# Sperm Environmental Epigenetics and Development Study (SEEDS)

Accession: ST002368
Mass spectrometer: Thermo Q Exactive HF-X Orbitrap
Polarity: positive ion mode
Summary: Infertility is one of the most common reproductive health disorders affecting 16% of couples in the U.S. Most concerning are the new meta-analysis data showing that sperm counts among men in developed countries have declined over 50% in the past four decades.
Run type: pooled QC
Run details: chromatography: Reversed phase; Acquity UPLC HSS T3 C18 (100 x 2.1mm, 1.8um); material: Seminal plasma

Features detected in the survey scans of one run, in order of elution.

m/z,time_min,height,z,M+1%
217.180,11.37,1.2e6,-,-
161.096,11.37,1.1e6,-,-
191.107,11.37,1.1e6,-,-
171.117,11.37,1.0e6,-,-
115.054,11.37,9.1e5,-,-
147.081,11.37,8.6e5,-,-
177.091,11.37,8.4e5,-,-
421.256,11.40,1.0e7,-,-
436.306,11.42,4.7e6,-,-
317.211,11.45,1.6e6,-,-
83.022,11.45,1.6e6,-,-
299.200,11.45,1.4e6,-,-
403.211,11.48,8.3e6,1,25
443.204,11.48,4.3e6,-,-
385.201,11.48,1.6e6,-,-
151.005,11.50,1.8e7,-,-
434.290,11.50,9.7e6,1,25
255.157,11.50,8.6e6,-,-
223.130,11.50,5.2e6,-,-
215.164,11.50,3.3e6,-,-
183.138,11.50,1.0e6,-,-
168.980,11.53,1.4e7,-,-
134.997,11.53,7.7e6,-,-
161.012,11.53,2.6e6,-,-
197.006,11.53,1.1e6,-,-
177.018,11.53,8.8e5,-,-
173.029,11.56,1.6e7,-,-
132.958,11.56,1.1e7,1,3
161.981,11.56,1.6e6,-,-
207.136,11.56,1.0e6,-,-
333.206,11.58,1.2e7,1,20
315.195,11.58,1.2e7,1,21
297.185,11.58,8.9e6,1,22
401.230,11.58,5.6e6,1,24
389.163,11.58,3.6e6,1,19
361.237,11.58,3.0e6,-,-
279.174,11.58,1.5e6,-,-
393.225,11.58,1.3e6,-,-
421.190,11.58,1.0e6,-,-
407.136,11.58,9.2e5,-,-
